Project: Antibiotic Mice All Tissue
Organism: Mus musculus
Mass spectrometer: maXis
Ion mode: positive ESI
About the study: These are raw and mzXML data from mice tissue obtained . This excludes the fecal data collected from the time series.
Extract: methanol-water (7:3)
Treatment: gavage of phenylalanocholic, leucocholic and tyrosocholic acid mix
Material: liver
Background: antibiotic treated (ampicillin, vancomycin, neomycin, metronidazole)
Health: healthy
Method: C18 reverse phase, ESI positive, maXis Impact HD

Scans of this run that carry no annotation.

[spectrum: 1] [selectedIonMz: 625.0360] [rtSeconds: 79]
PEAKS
1) (622.028, 100)
2) (623.033, 25)
3) (540.004, 16)
4) (477.990, 6)
5) (558.014, 4)
6) (393.971, 3)
7) (475.994, 3)
8) (415.973, 2)
9) (455.988, 2)
10) (413.976, 2)
11) (541.009, 2)
12) (331.952, 1)
13) (351.958, 1)
14) (289.944, 1)

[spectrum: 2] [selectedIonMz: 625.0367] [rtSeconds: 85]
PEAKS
1) (622.029, 100)
2) (623.031, 24)
3) (540.006, 16)
4) (477.987, 7)
5) (558.015, 6)
6) (415.971, 3)
7) (455.990, 3)
8) (393.969, 3)
9) (475.992, 2)
10) (413.978, 2)
11) (541.005, 2)
12) (331.954, 2)
13) (457.980, 1)
14) (125.993, 1)
15) (478.991, 1)
16) (351.960, 1)
17) (349.970, 1)
18) (274.933, 1)

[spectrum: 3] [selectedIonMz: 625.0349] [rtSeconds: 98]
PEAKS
1) (622.030, 100)
2) (623.033, 24)
3) (540.006, 12)
4) (477.988, 5)
5) (558.017, 4)
6) (393.971, 3)
7) (413.976, 3)
8) (475.994, 3)
9) (455.990, 3)
10) (541.009, 2)
11) (415.977, 2)
12) (331.950, 2)
13) (351.957, 1)
14) (478.993, 1)
15) (457.981, 1)

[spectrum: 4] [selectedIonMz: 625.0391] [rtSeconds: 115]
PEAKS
1) (622.030, 100)
2) (623.033, 24)
3) (540.006, 15)
4) (477.991, 6)
5) (393.971, 3)
6) (558.016, 3)
7) (455.984, 2)
8) (475.996, 2)
9) (415.973, 2)
10) (541.010, 2)
11) (351.958, 1)
12) (413.977, 1)
13) (457.984, 1)
14) (353.958, 1)
15) (331.953, 1)

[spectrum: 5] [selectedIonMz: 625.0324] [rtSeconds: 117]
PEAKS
1) (622.029, 100)
2) (623.033, 25)
3) (540.005, 15)
4) (477.987, 6)
5) (415.969, 4)
6) (475.993, 3)
7) (393.969, 3)
8) (558.015, 3)
9) (455.985, 3)
10) (413.974, 2)
11) (541.011, 2)
12) (331.954, 2)
13) (351.957, 2)
14) (478.987, 1)
15) (559.017, 1)
16) (291.937, 1)

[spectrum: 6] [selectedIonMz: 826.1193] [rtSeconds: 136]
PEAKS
1) (622.034, 100)
2) (188.072, 60)
3) (205.097, 21)
4) (623.029, 15)
5) (189.072, 13)
6) (624.057, 3)
7) (206.099, 3)
8) (621.942, 3)
9) (644.010, 3)
10) (146.032, 2)
11) (314.149, 2)
12) (187.971, 2)

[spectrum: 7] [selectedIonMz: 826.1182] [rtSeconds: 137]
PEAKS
1) (622.032, 100)
2) (188.070, 62)
3) (205.097, 23)
4) (623.032, 9)
5) (146.060, 5)
6) (189.077, 4)
7) (159.094, 2)
8) (540.012, 2)
9) (204.983, 2)
10) (624.041, 2)
11) (206.101, 2)
12) (203.052, 2)
13) (227.081, 2)
14) (164.068, 1)
15) (621.779, 1)
16) (188.126, 1)
17) (188.039, 1)
18) (421.054, 1)

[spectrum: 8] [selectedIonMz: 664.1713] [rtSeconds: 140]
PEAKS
1) (437.150, 100)
2) (566.195, 98)
3) (293.097, 44)
4) (622.028, 33)
5) (177.032, 24)
6) (438.151, 23)
7) (567.198, 20)
8) (664.171, 17)
9) (259.107, 17)
10) (568.192, 16)
11) (231.041, 14)
12) (261.131, 13)
13) (184.097, 11)
14) (548.185, 10)
15) (535.127, 10)
16) (325.100, 9)
17) (288.069, 7)
18) (439.152, 7)

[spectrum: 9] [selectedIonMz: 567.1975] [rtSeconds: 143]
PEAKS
1) (313.138, 100)
2) (314.146, 22)
3) (331.150, 18)
4) (180.087, 10)
5) (195.114, 7)
6) (180.059, 6)
7) (184.147, 5)
8) (313.077, 5)
9) (134.055, 5)
10) (181.087, 5)
11) (168.010, 5)
12) (136.068, 4)
13) (332.160, 4)
14) (315.147, 4)
15) (138.066, 4)
16) (226.069, 4)
17) (312.864, 4)

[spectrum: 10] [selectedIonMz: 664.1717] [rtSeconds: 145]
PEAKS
1) (437.153, 100)
2) (566.195, 96)
3) (293.098, 42)
4) (567.196, 23)
5) (438.152, 19)
6) (177.033, 18)
7) (664.171, 16)
8) (439.150, 13)
9) (568.193, 11)
10) (231.043, 11)
11) (259.109, 11)
12) (535.131, 9)
13) (261.126, 9)
14) (491.166, 8)
15) (622.030, 8)
16) (548.185, 8)
17) (184.096, 7)
18) (357.088, 7)

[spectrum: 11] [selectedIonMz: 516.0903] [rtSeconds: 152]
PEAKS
1) (136.061, 100)
2) (502.076, 6)
3) (169.093, 6)
4) (302.160, 5)
5) (137.063, 5)
6) (428.037, 4)
7) (348.075, 4)
8) (500.200, 4)
9) (100.017, 4)
10) (115.870, 4)
11) (129.109, 4)
12) (184.153, 4)
13) (361.032, 4)
14) (312.156, 4)
15) (97.030, 4)
16) (134.044, 4)
17) (119.025, 4)
18) (348.045, 4)

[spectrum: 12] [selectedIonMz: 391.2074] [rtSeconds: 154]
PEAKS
1) (230.137, 100)
2) (164.105, 23)
3) (231.141, 21)
4) (307.173, 20)
5) (194.114, 11)
6) (248.154, 11)
7) (355.185, 10)
8) (116.072, 9)
9) (110.095, 9)
10) (98.090, 9)
11) (98.071, 9)
12) (129.100, 8)
13) (229.151, 8)
14) (184.097, 7)
15) (152.083, 7)
16) (212.133, 7)
17) (170.116, 7)
18) (165.107, 7)

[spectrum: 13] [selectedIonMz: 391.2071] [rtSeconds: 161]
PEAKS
1) (230.138, 100)
2) (212.129, 12)
3) (164.110, 11)
4) (307.162, 10)
5) (116.071, 9)
6) (194.118, 9)
7) (231.144, 7)
8) (355.188, 7)
9) (308.164, 6)
10) (170.116, 5)
11) (149.019, 5)
12) (157.097, 5)
13) (138.055, 5)
14) (168.098, 4)
15) (128.106, 4)
16) (166.112, 4)
17) (101.025, 4)
18) (187.074, 4)

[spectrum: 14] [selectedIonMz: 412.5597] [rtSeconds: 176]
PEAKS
1) (136.063, 100)
2) (397.029, 21)
3) (137.064, 14)
4) (317.054, 9)
5) (335.063, 9)
6) (129.091, 8)
7) (102.055, 8)
8) (398.028, 8)
9) (212.104, 7)
10) (362.061, 7)
11) (261.149, 7)
12) (284.126, 7)
13) (373.078, 6)
14) (214.962, 6)
15) (277.133, 6)
16) (269.114, 6)
17) (129.107, 6)
18) (216.976, 6)

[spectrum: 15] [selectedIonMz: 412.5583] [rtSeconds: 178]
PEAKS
1) (136.061, 100)
2) (397.024, 13)
3) (86.097, 12)
4) (335.074, 9)
5) (129.105, 7)
6) (359.063, 6)
7) (136.034, 6)
8) (348.066, 6)
9) (142.030, 6)
10) (181.099, 5)
11) (317.057, 5)
12) (190.963, 4)
13) (130.087, 4)
14) (379.057, 4)
15) (195.115, 4)
16) (133.058, 4)
17) (137.057, 4)
18) (274.170, 4)

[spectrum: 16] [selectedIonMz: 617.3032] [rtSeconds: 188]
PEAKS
1) (110.072, 100)
2) (310.116, 58)
3) (235.105, 54)
4) (136.062, 53)
5) (219.125, 51)
6) (311.195, 51)
7) (330.140, 47)
8) (327.187, 45)
9) (102.064, 43)
10) (312.050, 42)
11) (85.030, 41)
12) (171.117, 41)
13) (268.129, 41)
14) (342.160, 40)
15) (374.168, 40)
16) (129.061, 39)
17) (148.060, 39)
18) (253.161, 39)

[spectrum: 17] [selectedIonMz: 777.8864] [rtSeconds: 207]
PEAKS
1) (316.115, 100)
2) (387.153, 61)
3) (227.066, 46)
4) (133.059, 33)
5) (288.122, 25)
6) (245.078, 21)
7) (486.216, 14)
8) (244.096, 13)
9) (187.073, 9)
10) (317.119, 9)
11) (262.104, 7)
12) (388.162, 7)
13) (462.179, 7)
14) (217.080, 7)
15) (357.181, 5)
16) (260.109, 5)
17) (289.122, 5)
18) (183.149, 5)

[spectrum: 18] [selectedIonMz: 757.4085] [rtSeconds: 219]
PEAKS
1) (284.160, 100)
2) (383.229, 63)
3) (256.164, 28)
4) (185.091, 17)
5) (496.311, 16)
6) (243.134, 13)
7) (285.163, 13)
8) (244.092, 11)
9) (384.227, 9)
10) (213.160, 9)
11) (262.102, 8)
12) (342.200, 7)
13) (474.255, 4)
14) (375.185, 4)
15) (497.313, 4)
16) (185.163, 4)
17) (270.181, 4)
18) (199.140, 3)

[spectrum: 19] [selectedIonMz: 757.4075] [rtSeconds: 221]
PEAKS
1) (284.160, 100)
2) (383.233, 66)
3) (185.089, 27)
4) (256.165, 26)
5) (384.231, 23)
6) (129.099, 15)
7) (285.169, 14)
8) (213.158, 13)
9) (244.092, 12)
10) (262.099, 11)
11) (474.247, 9)
12) (496.315, 9)
13) (243.136, 8)
14) (257.163, 8)
15) (375.190, 8)
16) (355.243, 7)
17) (185.164, 6)
18) (171.092, 6)

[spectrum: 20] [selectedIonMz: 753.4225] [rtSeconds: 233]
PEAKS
1) (383.230, 100)
2) (384.229, 21)
3) (294.184, 17)
4) (626.353, 10)
5) (286.168, 9)
6) (226.151, 7)
7) (441.231, 7)
8) (383.179, 6)
9) (213.123, 6)
10) (266.154, 6)
11) (711.859, 6)
12) (168.065, 6)
13) (129.050, 5)
14) (142.127, 5)
15) (731.387, 5)
16) (226.105, 5)
17) (241.161, 5)
18) (120.060, 5)

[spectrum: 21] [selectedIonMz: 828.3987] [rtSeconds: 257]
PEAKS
1) (311.081, 100)
2) (538.276, 15)
3) (312.083, 14)
4) (156.077, 10)
5) (311.041, 9)
6) (462.260, 9)
7) (824.896, 8)
8) (313.088, 7)
9) (85.031, 7)
10) (197.056, 7)
11) (209.075, 6)
12) (497.748, 6)
13) (527.275, 6)
14) (187.094, 6)
15) (338.257, 6)
16) (215.097, 6)
17) (173.097, 5)
18) (296.164, 5)

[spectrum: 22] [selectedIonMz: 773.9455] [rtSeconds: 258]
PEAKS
1) (480.277, 100)
2) (481.280, 30)
3) (462.267, 22)
4) (498.289, 19)
5) (482.277, 9)
6) (516.298, 8)
7) (463.270, 8)
8) (499.291, 7)
9) (126.022, 5)
10) (337.253, 3)
11) (355.262, 3)
12) (517.300, 2)
13) (464.268, 2)
14) (500.288, 2)
15) (483.277, 1)
16) (450.266, 1)

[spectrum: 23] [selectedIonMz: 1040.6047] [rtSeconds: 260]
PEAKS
1) (480.277, 100)
2) (1031.590, 84)
3) (1032.597, 49)
4) (498.288, 41)
5) (481.282, 37)
6) (538.284, 23)
7) (516.297, 22)
8) (1033.593, 20)
9) (517.307, 19)
10) (539.289, 11)
11) (499.289, 11)
12) (482.284, 9)
13) (462.263, 9)
14) (533.329, 9)
15) (518.289, 7)
16) (1035.584, 6)
17) (500.289, 6)
18) (463.263, 5)

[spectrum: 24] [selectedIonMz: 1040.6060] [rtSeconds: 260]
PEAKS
1) (480.276, 100)
2) (1031.588, 85)
3) (1032.595, 52)
4) (498.289, 34)
5) (1033.590, 31)
6) (481.285, 29)
7) (516.297, 23)
8) (538.276, 20)
9) (517.299, 18)
10) (533.327, 17)
11) (1034.589, 13)
12) (462.277, 11)
13) (482.285, 8)
14) (1032.476, 7)
15) (501.274, 6)
16) (518.300, 6)
17) (1035.590, 5)
18) (483.272, 5)

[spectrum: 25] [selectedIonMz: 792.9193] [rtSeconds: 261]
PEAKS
1) (480.280, 100)
2) (481.279, 32)
3) (462.269, 19)
4) (498.292, 17)
5) (482.280, 11)
6) (538.285, 9)
7) (516.298, 7)
8) (463.269, 6)
9) (126.010, 6)
10) (355.269, 6)
11) (483.279, 5)
12) (499.287, 5)
13) (337.242, 5)
14) (533.313, 5)
15) (538.249, 4)
16) (319.244, 4)
17) (539.271, 4)
18) (450.265, 4)

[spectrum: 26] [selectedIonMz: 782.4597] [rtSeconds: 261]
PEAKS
1) (480.275, 100)
2) (498.289, 41)
3) (481.279, 35)
4) (516.296, 22)
5) (538.278, 21)
6) (462.264, 16)
7) (482.276, 11)
8) (463.265, 9)
9) (499.289, 9)
10) (533.320, 8)
11) (126.024, 6)
12) (539.285, 6)
13) (517.296, 5)
14) (500.284, 5)
15) (337.255, 5)
16) (534.321, 5)
17) (355.267, 4)
18) (520.272, 4)

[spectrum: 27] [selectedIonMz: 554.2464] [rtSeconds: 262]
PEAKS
1) (554.247, 100)
2) (536.234, 73)
3) (537.240, 17)
4) (518.231, 14)
5) (126.019, 13)
6) (147.999, 8)
7) (213.162, 8)
8) (538.231, 7)
9) (337.249, 6)
10) (355.264, 5)
11) (189.077, 5)
12) (462.270, 4)
13) (142.037, 4)
14) (314.138, 4)
15) (247.156, 4)
16) (309.259, 4)
17) (229.150, 4)
18) (540.240, 4)

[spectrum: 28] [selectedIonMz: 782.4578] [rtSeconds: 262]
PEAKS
1) (480.274, 100)
2) (498.289, 28)
3) (481.278, 27)
4) (462.275, 21)
5) (516.303, 16)
6) (538.288, 13)
7) (533.321, 11)
8) (260.106, 10)
9) (517.290, 10)
10) (499.288, 9)
11) (478.261, 8)
12) (482.268, 8)
13) (518.297, 8)
14) (496.268, 8)
15) (337.266, 6)
16) (191.140, 6)
17) (463.269, 6)
18) (101.072, 5)

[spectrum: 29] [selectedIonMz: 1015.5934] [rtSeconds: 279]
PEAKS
1) (462.267, 100)
2) (480.278, 87)
3) (498.287, 70)
4) (516.295, 35)
5) (463.268, 24)
6) (499.292, 17)
7) (481.280, 16)
8) (464.273, 14)
9) (337.253, 10)
10) (517.303, 8)
11) (204.086, 5)
12) (482.281, 5)
13) (500.280, 5)
14) (463.208, 4)
15) (465.274, 3)
16) (338.262, 3)
17) (462.169, 3)
18) (319.245, 2)

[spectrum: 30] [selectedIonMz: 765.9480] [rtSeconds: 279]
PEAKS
1) (462.266, 100)
2) (498.286, 55)
3) (480.274, 50)
4) (463.271, 39)
5) (516.303, 35)
6) (499.298, 21)
7) (464.282, 16)
8) (482.279, 11)
9) (481.290, 9)
10) (517.305, 9)
11) (337.251, 6)
12) (500.292, 5)
13) (480.217, 5)
14) (338.249, 5)
15) (229.158, 4)
16) (466.277, 4)
17) (465.278, 4)
18) (518.296, 3)

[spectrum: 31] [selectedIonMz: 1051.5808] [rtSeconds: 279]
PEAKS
1) (1031.592, 100)
2) (516.299, 80)
3) (1032.590, 79)
4) (498.288, 71)
5) (533.324, 63)
6) (1033.601, 42)
7) (462.268, 40)
8) (517.302, 37)
9) (480.277, 36)
10) (534.323, 25)
11) (518.292, 18)
12) (499.294, 17)
13) (1034.590, 17)
14) (538.288, 11)
15) (481.278, 10)
16) (337.252, 9)
17) (1015.594, 9)
18) (535.321, 8)

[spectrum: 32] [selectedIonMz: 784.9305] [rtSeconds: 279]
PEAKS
1) (462.263, 100)
2) (538.286, 85)
3) (498.287, 68)
4) (480.282, 55)
5) (464.272, 24)
6) (516.301, 24)
7) (539.282, 20)
8) (463.271, 19)
9) (499.287, 15)
10) (520.267, 14)
11) (482.298, 13)
12) (517.312, 10)
13) (516.156, 9)
14) (337.255, 9)
15) (481.275, 9)
16) (539.232, 8)
17) (538.227, 8)
18) (540.306, 8)

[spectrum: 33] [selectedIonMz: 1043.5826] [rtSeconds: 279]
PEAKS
1) (1031.595, 100)
2) (498.287, 76)
3) (516.299, 72)
4) (1032.595, 59)
5) (533.326, 46)
6) (480.280, 45)
7) (462.261, 41)
8) (517.302, 37)
9) (1033.614, 27)
10) (538.285, 17)
11) (463.264, 17)
12) (482.277, 13)
13) (518.297, 10)
14) (1033.533, 10)
15) (499.302, 10)
16) (1034.610, 9)
17) (481.278, 8)
18) (464.256, 7)

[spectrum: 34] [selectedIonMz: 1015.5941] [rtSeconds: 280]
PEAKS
1) (462.266, 100)
2) (498.290, 71)
3) (480.278, 63)
4) (463.272, 28)
5) (516.297, 24)
6) (481.281, 18)
7) (499.294, 18)
8) (517.302, 13)
9) (482.280, 12)
10) (337.259, 7)
11) (500.266, 7)
12) (464.268, 6)
13) (1015.592, 5)
14) (1011.496, 4)
15) (927.894, 4)
16) (155.074, 3)
17) (480.450, 3)
18) (998.725, 3)

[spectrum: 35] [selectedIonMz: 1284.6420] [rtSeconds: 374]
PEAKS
1) (664.344, 100)
2) (665.344, 36)
3) (494.323, 20)
4) (646.339, 13)
5) (495.327, 13)
6) (104.108, 9)
7) (628.333, 8)
8) (688.347, 7)
9) (666.344, 7)
10) (580.304, 6)
11) (629.324, 5)
12) (361.289, 5)
13) (224.113, 4)
14) (494.268, 4)
15) (581.305, 4)
16) (517.302, 3)
17) (1184.027, 3)
18) (664.213, 3)

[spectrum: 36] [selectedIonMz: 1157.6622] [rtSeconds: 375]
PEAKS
1) (494.322, 100)
2) (495.327, 35)
3) (104.109, 12)
4) (517.315, 5)
5) (496.331, 5)
6) (184.071, 5)
7) (516.289, 4)
8) (542.323, 4)
9) (476.311, 4)
10) (362.279, 3)
11) (385.278, 3)
12) (87.055, 3)
13) (361.276, 3)
14) (131.090, 3)
15) (495.186, 3)
16) (298.140, 2)
17) (876.640, 2)
18) (476.343, 2)

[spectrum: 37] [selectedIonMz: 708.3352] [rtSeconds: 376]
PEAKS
1) (166.051, 100)
2) (214.071, 52)
3) (196.060, 46)
4) (232.078, 14)
5) (361.271, 11)
6) (215.076, 11)
7) (184.068, 9)
8) (197.066, 9)
9) (120.047, 9)
10) (150.052, 8)
11) (362.279, 7)
12) (105.069, 6)
13) (167.054, 6)
14) (505.237, 6)
15) (154.051, 6)
16) (624.297, 5)
17) (131.088, 5)
18) (168.069, 5)

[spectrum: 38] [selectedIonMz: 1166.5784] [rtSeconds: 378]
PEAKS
1) (361.273, 100)
2) (546.282, 49)
3) (362.278, 37)
4) (547.284, 11)
5) (548.284, 8)
6) (502.287, 7)
7) (494.322, 6)
8) (269.225, 5)
9) (664.359, 5)
10) (385.273, 4)
11) (665.352, 4)
12) (363.285, 4)
13) (665.271, 3)
14) (646.342, 3)
15) (104.057, 2)
16) (374.275, 2)
17) (155.012, 2)
18) (260.055, 2)

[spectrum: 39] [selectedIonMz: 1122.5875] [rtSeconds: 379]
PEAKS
1) (361.273, 100)
2) (502.292, 66)
3) (362.277, 25)
4) (503.297, 18)
5) (504.299, 5)
6) (526.292, 4)
7) (216.062, 4)
8) (385.275, 2)
9) (363.284, 2)
10) (269.222, 2)
11) (494.320, 2)
12) (524.261, 1)
13) (548.259, 1)
14) (203.179, 1)
15) (362.236, 1)
16) (330.289, 1)
17) (386.276, 1)
18) (198.050, 1)

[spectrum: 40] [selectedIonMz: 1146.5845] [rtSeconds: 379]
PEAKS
1) (385.273, 100)
2) (526.290, 81)
3) (386.276, 26)
4) (527.297, 24)
5) (524.277, 13)
6) (361.277, 9)
7) (526.219, 6)
8) (525.276, 6)
9) (387.287, 5)
10) (643.281, 5)
11) (528.297, 4)
12) (502.292, 3)
13) (385.208, 3)
14) (522.279, 3)
15) (362.276, 2)
16) (503.286, 2)
17) (216.064, 2)
18) (521.346, 2)

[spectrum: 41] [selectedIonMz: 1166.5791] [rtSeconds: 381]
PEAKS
1) (546.285, 100)
2) (361.275, 48)
3) (542.323, 46)
4) (520.341, 34)
5) (184.072, 33)
6) (547.283, 21)
7) (544.336, 17)
8) (106.048, 17)
9) (543.317, 16)
10) (528.269, 13)
11) (441.241, 13)
12) (521.343, 11)
13) (362.272, 7)
14) (287.239, 6)
15) (548.282, 5)
16) (189.161, 5)
17) (529.272, 5)
18) (203.180, 5)

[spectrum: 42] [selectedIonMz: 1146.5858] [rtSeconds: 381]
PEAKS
1) (184.072, 100)
2) (520.336, 94)
3) (521.339, 77)
4) (185.076, 21)
5) (522.348, 21)
6) (385.270, 14)
7) (526.304, 8)
8) (521.275, 7)
9) (186.076, 7)
10) (523.353, 6)
11) (527.297, 6)
12) (361.273, 5)
13) (386.262, 5)
14) (528.296, 5)
15) (523.291, 5)
16) (505.281, 4)
17) (269.232, 4)
18) (140.069, 4)

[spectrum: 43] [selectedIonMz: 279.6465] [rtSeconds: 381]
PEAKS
1) (184.072, 100)
2) (124.998, 58)
3) (104.108, 32)
4) (112.990, 28)
5) (86.096, 26)
6) (240.100, 23)
7) (136.931, 20)
8) (198.966, 19)
9) (216.978, 19)
10) (98.983, 19)
11) (149.013, 17)
12) (180.960, 17)
13) (162.945, 17)
14) (190.965, 16)
15) (258.108, 15)
16) (146.998, 14)
17) (154.943, 13)
18) (181.021, 11)

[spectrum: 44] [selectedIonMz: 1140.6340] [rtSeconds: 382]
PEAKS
1) (184.073, 100)
2) (520.338, 93)
3) (568.338, 35)
4) (521.342, 25)
5) (569.342, 15)
6) (185.074, 11)
7) (522.352, 6)
8) (544.339, 4)
9) (570.333, 4)
10) (1136.698, 3)
11) (616.335, 3)
12) (521.287, 3)
13) (545.339, 3)
14) (570.279, 2)
15) (566.323, 2)
16) (104.110, 2)
17) (186.075, 2)
18) (544.280, 2)

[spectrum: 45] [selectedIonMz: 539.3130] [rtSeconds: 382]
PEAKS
1) (184.073, 100)
2) (483.245, 16)
3) (146.982, 10)
4) (337.272, 6)
5) (104.110, 3)
6) (359.243, 3)
7) (479.190, 2)
8) (240.095, 2)
9) (473.192, 2)
10) (503.182, 2)
11) (338.276, 2)
12) (497.190, 2)
13) (124.973, 2)
14) (184.034, 2)
15) (471.158, 1)
16) (86.096, 1)
17) (256.947, 1)
18) (109.105, 1)

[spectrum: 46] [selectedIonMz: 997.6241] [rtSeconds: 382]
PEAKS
1) (520.338, 100)
2) (184.073, 95)
3) (521.344, 23)
4) (185.075, 9)
5) (494.317, 8)
6) (482.326, 7)
7) (568.344, 5)
8) (361.277, 5)
9) (337.267, 5)
10) (502.290, 5)
11) (219.109, 4)
12) (136.073, 4)
13) (300.153, 4)
14) (86.095, 4)
15) (268.132, 3)
16) (495.328, 3)
17) (563.297, 3)
18) (175.152, 3)

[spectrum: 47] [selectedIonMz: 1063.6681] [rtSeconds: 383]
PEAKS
1) (184.072, 100)
2) (544.339, 62)
3) (520.340, 47)
4) (1063.671, 17)
5) (568.334, 14)
6) (521.341, 11)
7) (545.347, 11)
8) (566.315, 6)
9) (185.078, 5)
10) (184.045, 4)
11) (526.287, 4)
12) (502.295, 3)
13) (544.266, 2)
14) (546.342, 2)
15) (508.266, 2)
16) (495.329, 2)
17) (497.157, 2)
18) (568.276, 2)

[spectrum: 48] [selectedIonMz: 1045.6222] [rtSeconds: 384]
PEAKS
1) (544.337, 100)
2) (184.072, 77)
3) (502.290, 46)
4) (545.340, 33)
5) (520.341, 13)
6) (361.273, 11)
7) (503.296, 9)
8) (546.343, 7)
9) (484.282, 6)
10) (521.338, 3)
11) (568.339, 3)
12) (526.325, 2)
13) (526.289, 2)
14) (185.076, 2)
15) (546.275, 2)
16) (548.272, 2)
17) (287.237, 2)
18) (504.295, 2)

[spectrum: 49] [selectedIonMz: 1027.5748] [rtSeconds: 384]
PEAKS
1) (526.291, 100)
2) (502.292, 67)
3) (527.296, 27)
4) (385.272, 20)
5) (503.298, 19)
6) (508.282, 18)
7) (361.273, 17)
8) (484.279, 12)
9) (184.074, 6)
10) (528.297, 6)
11) (386.277, 6)
12) (216.064, 5)
13) (524.281, 5)
14) (509.285, 5)
15) (504.288, 4)
16) (287.237, 3)
17) (198.050, 3)
18) (362.276, 3)

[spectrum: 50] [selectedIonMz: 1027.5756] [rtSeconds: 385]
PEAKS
1) (526.290, 100)
2) (502.293, 56)
3) (385.269, 27)
4) (527.292, 23)
5) (503.295, 17)
6) (508.275, 16)
7) (361.268, 15)
8) (484.283, 13)
9) (184.072, 12)
10) (524.275, 9)
11) (386.279, 9)
12) (311.231, 7)
13) (528.302, 6)
14) (509.287, 5)
15) (362.275, 4)
16) (387.277, 4)
17) (227.100, 3)
18) (141.070, 3)

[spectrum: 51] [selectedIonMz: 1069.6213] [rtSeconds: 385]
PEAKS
1) (184.073, 100)
2) (526.290, 63)
3) (544.336, 44)
4) (520.334, 40)
5) (502.298, 39)
6) (568.339, 33)
7) (521.344, 23)
8) (545.337, 20)
9) (385.270, 19)
10) (568.265, 14)
11) (524.277, 14)
12) (361.281, 12)
13) (508.266, 12)
14) (569.337, 12)
15) (525.278, 12)
16) (527.280, 10)
17) (216.063, 9)
18) (484.282, 7)

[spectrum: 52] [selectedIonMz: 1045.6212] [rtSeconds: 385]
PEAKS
1) (502.288, 100)
2) (184.075, 67)
3) (544.343, 61)
4) (520.341, 58)
5) (361.270, 38)
6) (484.286, 25)
7) (503.297, 23)
8) (545.334, 20)
9) (542.322, 16)
10) (521.338, 15)
11) (362.284, 13)
12) (269.218, 10)
13) (526.307, 9)
14) (520.287, 7)
15) (672.834, 6)
16) (548.274, 6)
17) (546.289, 6)
18) (290.082, 5)

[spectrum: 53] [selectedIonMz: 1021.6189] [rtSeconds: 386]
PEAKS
1) (520.339, 100)
2) (521.343, 40)
3) (184.074, 27)
4) (544.336, 13)
5) (522.350, 9)
6) (104.106, 8)
7) (343.206, 6)
8) (521.282, 5)
9) (502.323, 5)
10) (156.067, 4)
11) (338.119, 4)
12) (523.308, 4)
13) (372.127, 4)
14) (86.094, 4)
15) (252.135, 4)
16) (199.180, 4)
17) (476.191, 4)
18) (104.054, 4)

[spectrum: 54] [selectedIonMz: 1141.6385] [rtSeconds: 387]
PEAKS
1) (569.344, 100)
2) (568.343, 87)
3) (570.346, 47)
4) (520.339, 46)
5) (184.076, 24)
6) (104.106, 18)
7) (521.344, 17)
8) (1137.681, 16)
9) (1136.683, 15)
10) (1138.674, 13)
11) (571.345, 8)
12) (544.347, 7)
13) (672.453, 5)
14) (522.336, 4)
15) (1139.687, 4)
16) (1137.592, 3)
17) (185.071, 2)
18) (258.111, 2)

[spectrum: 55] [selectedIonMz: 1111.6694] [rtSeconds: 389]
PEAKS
1) (544.339, 100)
2) (568.338, 92)
3) (1111.671, 42)
4) (545.342, 33)
5) (569.343, 33)
6) (104.107, 15)
7) (184.072, 11)
8) (566.320, 7)
9) (570.347, 6)
10) (546.348, 6)
11) (567.320, 4)
12) (647.443, 4)
13) (671.439, 3)
14) (1109.653, 3)
15) (550.333, 2)
16) (558.354, 2)
17) (520.338, 2)
18) (590.322, 2)

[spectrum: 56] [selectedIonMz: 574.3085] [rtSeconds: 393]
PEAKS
1) (313.273, 100)
2) (184.075, 41)
3) (155.013, 30)
4) (314.279, 25)
5) (185.078, 22)
6) (98.981, 20)
7) (173.019, 12)
8) (95.088, 7)
9) (315.277, 7)
10) (109.100, 6)
11) (127.005, 6)
12) (104.112, 5)
13) (400.292, 5)
14) (239.239, 5)
15) (125.003, 5)
16) (138.100, 5)
17) (85.100, 5)
18) (388.302, 5)

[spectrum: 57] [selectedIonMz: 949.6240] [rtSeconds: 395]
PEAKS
1) (184.072, 100)
2) (496.339, 91)
3) (497.343, 23)
4) (185.076, 6)
5) (498.349, 3)
6) (478.326, 3)
7) (454.296, 1)
8) (186.073, 1)
9) (313.275, 1)
10) (518.320, 1)

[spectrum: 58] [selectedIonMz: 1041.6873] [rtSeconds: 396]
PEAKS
1) (184.073, 100)
2) (546.356, 50)
3) (496.341, 48)
4) (497.338, 18)
5) (547.356, 14)
6) (1041.700, 9)
7) (104.103, 9)
8) (544.341, 8)
9) (593.339, 8)
10) (592.334, 8)
11) (120.079, 7)
12) (568.333, 6)
13) (185.074, 6)
14) (570.347, 5)
15) (1039.666, 5)
16) (245.142, 4)
17) (329.136, 4)
18) (454.295, 4)

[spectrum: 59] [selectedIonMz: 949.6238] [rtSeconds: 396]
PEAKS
1) (184.073, 100)
2) (496.340, 89)
3) (497.343, 27)
4) (568.331, 10)
5) (546.350, 9)
6) (454.286, 8)
7) (110.074, 7)
8) (120.080, 7)
9) (125.001, 7)
10) (498.341, 6)
11) (230.145, 6)
12) (186.080, 6)
13) (268.178, 5)
14) (496.260, 5)
15) (342.203, 5)
16) (159.092, 5)
17) (185.077, 5)
18) (102.050, 5)

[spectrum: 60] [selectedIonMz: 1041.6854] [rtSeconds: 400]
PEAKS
1) (496.339, 100)
2) (546.355, 85)
3) (1041.690, 47)
4) (547.358, 29)
5) (497.343, 25)
6) (104.107, 11)
7) (184.073, 9)
8) (548.364, 4)
9) (498.344, 4)
10) (544.337, 3)
11) (518.325, 3)
12) (478.330, 3)
13) (649.454, 3)
14) (599.439, 3)
15) (510.361, 2)
16) (528.344, 1)
17) (1039.659, 1)
18) (560.364, 1)
